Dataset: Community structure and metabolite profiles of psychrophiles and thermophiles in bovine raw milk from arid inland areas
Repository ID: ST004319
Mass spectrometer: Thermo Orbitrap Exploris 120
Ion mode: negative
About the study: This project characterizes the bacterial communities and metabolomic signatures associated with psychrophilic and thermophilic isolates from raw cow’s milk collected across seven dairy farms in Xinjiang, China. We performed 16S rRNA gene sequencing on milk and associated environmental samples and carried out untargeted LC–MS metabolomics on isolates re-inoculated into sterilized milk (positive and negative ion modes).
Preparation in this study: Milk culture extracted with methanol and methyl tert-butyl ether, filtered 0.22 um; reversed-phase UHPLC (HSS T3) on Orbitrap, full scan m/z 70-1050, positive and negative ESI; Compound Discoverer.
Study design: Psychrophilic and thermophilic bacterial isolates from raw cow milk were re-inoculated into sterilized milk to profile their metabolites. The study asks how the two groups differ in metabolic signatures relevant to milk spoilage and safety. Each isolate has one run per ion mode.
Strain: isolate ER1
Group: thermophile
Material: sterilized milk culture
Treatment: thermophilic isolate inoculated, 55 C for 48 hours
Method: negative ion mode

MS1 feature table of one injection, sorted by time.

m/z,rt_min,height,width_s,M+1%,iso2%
772.8321,0.90,2.3e4,8,-,-
509.8885,0.90,2.3e4,6,-,-
132.9236,0.90,2.2e4,4,-,-
574.8627,0.90,2.2e4,8,-,-
668.8358,0.90,2.0e4,5,-,-
876.7807,0.90,2.0e4,7,-,-
717.8358,0.90,1.9e4,5,-,-
654.8369,0.90,1.5e4,6,-,-
831.7890,0.90,1.2e4,2,-,-
741.8123,0.90,1.1e4,4,-,-
872.7992,0.90,1.0e4,2,-,-
462.9052,0.90,8.7e4,13,-,-
114.9900,0.90,5.7e4,6,-,-
130.9444,0.90,4.3e4,2,-,-
332.9222,0.90,3.1e4,4,-,-
258.9426,0.90,2.8e4,14,-,-
838.8048,0.90,2.8e4,6,-,-
650.8540,0.90,2.3e4,5,-,-
840.8192,0.90,2.2e4,6,-,-
615.8538,0.90,2.2e4,6,-,-
683.8414,0.90,2.2e4,5,-,-
183.0293,0.90,2.1e4,4,-,-
152.0354,0.90,2.1e4,3,-,-
372.9145,0.90,2.1e4,5,-,-
115.9209,0.90,1.7e4,4,-,-
736.8233,0.90,1.5e4,2,-,-
755.8115,0.90,1.5e4,5,-,-
423.9158,0.90,1.4e4,8,-,-
711.8240,0.90,1.3e4,3,-,-
112.9817,0.91,3.6e4,4,-,-
506.8742,0.91,3.5e4,9,-,-
215.0330,0.91,3.3e4,4,-,-
101.9339,0.91,3.2e4,4,-,-
634.8418,0.91,2.9e4,10,-,-
601.8561,0.91,2.7e4,6,-,-
438.8865,0.91,2.3e4,11,-,-
400.9094,0.91,2.3e4,3,-,-
241.0832,0.91,2.2e4,4,-,-
630.8590,0.91,2.1e4,5,-,-
264.9347,0.91,2.0e4,5,-,-
302.9116,0.91,1.9e4,10,-,-
514.8788,0.91,1.8e4,9,-,-
304.9271,0.91,1.7e4,5,-,-
774.7997,0.91,1.4e4,4,-,-
234.9239,0.91,1.3e4,5,-,-
843.7942,0.91,1.2e4,2,-,-
589.8475,0.91,1.1e4,4,-,-
537.8718,0.91,1.0e4,5,-,-
760.7987,0.91,1.0e4,2,-,-
702.8300,0.91,3.9e4,9,-,-
567.8618,0.91,2.4e4,5,-,-
547.8659,0.91,1.9e4,9,-,-
409.2022,0.91,1.6e4,3,-,-
546.8677,0.91,1.5e4,10,-,-
217.0300,0.91,1.2e4,3,-,-
277.0600,0.91,1.2e4,3,-,-
480.8862,0.91,1.1e4,5,-,-
128.9597,0.92,5.2e4,6,-,-
146.9661,0.92,4.0e4,12,-,-
513.8719,0.92,2.0e4,6,-,-
190.9551,0.92,1.9e4,8,-,-
653.8294,0.92,1.4e4,3,-,-
661.8186,0.92,1.1e4,5,-,-
786.7891,0.92,1.1e4,7,-,-
740.8060,0.92,2.1e4,6,-,-
287.0889,0.92,1.7e4,4,-,-
533.8681,0.92,1.5e4,9,-,-
614.8543,0.92,1.4e4,8,-,-
590.8546,0.92,1.2e4,5,-,-
608.8360,0.92,1.0e4,8,-,-
696.8161,0.92,1.0e4,8,-,-
548.8746,0.93,2.4e4,6,-,-
404.1049,0.93,2.2e4,3,-,-
494.8832,0.93,1.5e4,9,-,-
778.7819,0.93,1.1e4,5,-,-
638.8239,0.93,1.0e4,8,-,-
600.8480,0.94,2.2e4,8,-,-
672.8168,0.94,2.1e4,7,-,-
370.8990,0.94,1.8e4,13,-,-
846.7685,0.94,1.6e4,4,-,-
619.8352,0.94,1.3e4,9,-,-
164.0355,0.94,1.2e4,7,-,-
676.8243,0.94,1.2e4,7,-,-
620.8436,0.94,1.2e4,6,-,-
802.7687,0.94,1.0e4,5,-,-
552.8555,0.94,1.4e4,5,-,-
128.9807,0.95,1.2e4,8,-,-
575.8483,0.95,1.1e4,7,-,-
571.8438,0.95,1.1e4,6,-,-
261.9789,0.95,1.1e4,6,-,-
742.8231,0.95,1.8e4,5,-,-
586.8505,0.95,1.5e4,7,-,-
528.8772,0.96,6.0e4,13,-,-
326.9302,0.96,5.6e4,16,-,-
551.8482,0.96,1.4e4,4,-,-
780.7996,0.96,1.1e4,7,-,-
544.8520,0.96,1.8e4,9,-,-
674.8346,0.96,1.6e4,10,-,-
392.9019,0.97,4.0e4,9,-,-
566.8544,0.97,3.5e4,7,-,-
568.8699,0.97,3.2e4,13,-,-
500.8822,0.97,2.6e4,7,-,-
410.8914,0.97,1.6e4,9,-,-
532.8608,0.97,1.5e4,8,-,-
432.8945,0.97,1.5e4,9,-,-
604.8292,0.97,1.3e4,8,-,-
476.8639,0.97,1.3e4,6,-,-
650.8179,0.97,1.2e4,9,-,-
498.8664,0.98,1.7e4,8,-,-
585.8418,0.98,1.6e4,7,-,-
606.8482,0.98,1.1e4,9,-,-
584.8438,0.98,1.3e4,6,-,-
824.7677,0.99,1.2e4,8,-,-
460.8896,0.99,4.8e4,10,-,-
478.8795,0.99,2.0e4,8,-,-
479.8785,1.00,1.4e4,8,-,-
408.8761,1.00,1.0e4,9,-,-
324.9146,1.00,1.7e4,14,-,-
364.9069,1.01,1.0e4,8,-,-
303.2334,1.05,1.3e4,11,-,-
173.0356,1.05,1.0e4,5,-,-
136.8918,1.06,2.9e4,44,-,-
484.8833,1.06,2.6e4,13,-,-
552.8714,1.06,2.3e4,7,-,-
672.8694,1.06,1.2e4,8,-,-
604.8815,1.07,1.6e4,9,29,-
468.9059,1.07,2.7e4,15,30,-
524.8756,1.07,1.1e4,8,-,-
620.8583,1.07,1.0e4,13,-,-
117.9288,1.08,7.0e4,8,-,-
258.0235,1.08,2.5e4,9,-,-
536.8935,1.08,2.3e4,13,-,-
114.9342,1.09,3.4e4,11,-,-
241.0332,1.09,2.9e4,27,-,-
232.9250,1.10,4.0e4,33,-,-
187.1089,1.10,1.2e4,5,-,-
278.9309,1.10,1.1e4,16,-,-
418.9114,1.10,1.1e4,14,-,-
112.0042,1.10,1.9e4,3,-,-
132.9236,1.12,1.7e4,6,-,-
200.9656,1.12,1.2e4,3,-,-
151.0264,1.12,1.0e4,2,-,-
125.0246,1.12,4.4e4,3,-,-
137.0358,1.12,2.8e4,3,-,-
274.0939,1.12,1.1e4,3,-,-
325.1175,1.13,1.7e4,2,-,-
186.0774,1.13,1.7e4,3,-,-
352.1366,1.13,1.5e4,3,-,-
203.0928,1.13,1.4e4,2,-,-
281.1399,1.13,1.4e4,2,-,-
147.0665,1.13,1.4e4,6,-,-
181.0145,1.13,1.3e4,5,-,-
138.0199,1.13,1.1e4,5,-,-
232.0830,1.13,1.1e4,2,-,-
463.1938,1.13,1.0e4,1,-,-
187.0614,1.13,1.1e5,38,10,-
186.1138,1.13,1.0e5,2,11,-
429.1620,1.13,6.7e4,2,16,-
115.0403,1.13,6.2e4,2,-,-
300.9995,1.13,4.5e4,3,23,-
195.0665,1.13,4.5e4,2,-,-
134.0474,1.13,4.3e4,3,-,-
121.0297,1.13,3.6e4,90,-,-
198.0046,1.13,3.3e4,2,-,-
158.0824,1.13,3.0e4,17,-,-
189.1135,1.13,2.8e4,2,-,-
312.0955,1.13,2.7e4,2,-,-
269.1034,1.13,2.6e4,2,-,-
201.1134,1.13,2.5e4,3,-,-
183.0300,1.13,2.4e4,4,-,-
227.0928,1.13,2.2e4,2,-,-
297.1197,1.13,2.1e4,2,-,-
243.0625,1.13,1.8e4,2,-,-
299.1142,1.13,1.7e4,2,-,-
131.0715,1.13,1.6e4,3,-,-
218.1037,1.13,1.5e4,2,-,-
289.1409,1.13,1.5e4,3,-,-
201.0770,1.13,1.5e4,3,-,-
194.0462,1.13,1.4e4,2,-,-
209.0457,1.13,1.4e4,3,-,-
166.0512,1.13,1.4e4,4,-,-
159.0665,1.13,1.3e4,5,-,-
199.0977,1.13,1.3e4,3,-,-
266.0899,1.13,1.2e4,2,-,-
215.0928,1.13,1.2e4,2,-,-
182.0098,1.13,1.2e4,2,-,-
298.9837,1.13,1.2e4,3,-,-
130.9988,1.13,1.2e4,2,-,-
143.0716,1.13,1.1e4,9,-,-
291.0152,1.13,1.1e4,2,-,-
385.1353,1.13,1.1e4,2,-,-
189.0772,1.13,1.1e4,3,-,-
125.0358,1.13,1.0e4,8,-,-
300.1821,1.14,5.4e4,3,-,-
257.0783,1.14,2.1e4,2,-,-
179.0351,1.14,1.7e4,3,-,-
252.0630,1.14,1.3e4,2,-,-
152.0355,1.14,1.2e4,5,-,-
182.0461,1.14,8.8e4,7,-,-
241.0832,1.14,1.8e4,3,-,-
